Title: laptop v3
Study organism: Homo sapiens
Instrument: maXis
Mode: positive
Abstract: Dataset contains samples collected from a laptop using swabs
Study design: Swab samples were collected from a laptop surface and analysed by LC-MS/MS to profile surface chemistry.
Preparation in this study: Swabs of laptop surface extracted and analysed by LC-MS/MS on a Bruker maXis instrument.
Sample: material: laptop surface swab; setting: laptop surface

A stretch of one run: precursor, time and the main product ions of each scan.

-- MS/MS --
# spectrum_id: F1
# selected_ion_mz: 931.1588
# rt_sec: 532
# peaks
214.1590,14
320.8832,16
362.9296,26
645.3889,15
699.4376,16
926.6631,14
927.6747,41
928.6467,38
928.6914,23
931.1548,100

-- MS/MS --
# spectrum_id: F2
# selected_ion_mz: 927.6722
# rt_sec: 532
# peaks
226.9487,38
356.0424,33
430.9071,49
537.9142,28
822.5241,29
871.6199,31
924.6705,98
925.1741,49
925.6387,100
925.7189,36

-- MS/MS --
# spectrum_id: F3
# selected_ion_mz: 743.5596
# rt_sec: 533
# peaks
295.8810,10
387.2379,10
485.2947,20
698.4805,11
710.5129,10
739.4941,10
740.5197,10
740.5591,10
741.5266,11
743.5619,100

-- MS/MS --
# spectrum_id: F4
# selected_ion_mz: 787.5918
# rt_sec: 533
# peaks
226.9562,12
354.2233,12
477.2835,12
501.2789,25
502.2678,12
529.3525,23
531.3383,10
670.5155,12
785.5687,41
787.5895,100

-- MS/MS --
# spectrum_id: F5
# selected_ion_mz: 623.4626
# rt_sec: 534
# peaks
61.0421,15
159.1138,22
211.0942,72
211.1267,17
340.3534,20
341.1940,17
343.2169,14
395.3674,16
621.4877,18
623.4620,100

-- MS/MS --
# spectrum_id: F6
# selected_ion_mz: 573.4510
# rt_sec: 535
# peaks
261.1422,31
265.9656,21
507.4084,15
515.8806,12
570.0631,21
570.3966,23
570.7295,18
571.4296,21
571.4431,32
573.4434,100

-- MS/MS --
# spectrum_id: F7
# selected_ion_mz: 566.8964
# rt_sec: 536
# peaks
158.9647,51
226.9533,100
265.9590,16
327.2349,23
362.9333,20
411.3629,28
563.4665,41
564.4275,24
564.4626,27
564.8955,31

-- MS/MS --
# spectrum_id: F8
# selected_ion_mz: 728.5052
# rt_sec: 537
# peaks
262.2572,26
365.1385,20
661.4811,17
698.4809,48
698.9791,31
725.1750,15
725.5314,35
726.5059,82
727.0052,31
728.5144,100

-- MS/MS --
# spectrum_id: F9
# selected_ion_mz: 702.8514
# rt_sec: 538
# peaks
158.9615,22
226.9519,54
387.2307,17
417.2250,34
419.2256,16
698.4830,18
698.9901,100
699.4930,79
699.9933,24
700.5096,34

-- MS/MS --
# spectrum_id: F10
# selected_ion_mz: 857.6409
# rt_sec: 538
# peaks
226.9554,42
273.0761,15
401.7684,16
599.3768,14
830.6129,14
853.5875,20
854.6362,20
855.6188,35
855.6600,22
857.6530,100

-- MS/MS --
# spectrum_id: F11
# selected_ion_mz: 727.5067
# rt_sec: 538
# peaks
263.2558,5
685.4343,9
686.4327,5
723.5735,5
725.1689,6
725.5020,12
725.5482,8
725.8341,6
726.0020,7
727.5056,100

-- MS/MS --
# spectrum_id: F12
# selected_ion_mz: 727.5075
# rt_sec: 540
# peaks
226.9467,2
685.4305,2
686.4316,3
690.9700,2
698.9904,2
705.4901,2
724.5505,2
724.8217,2
725.5438,5
727.5054,100
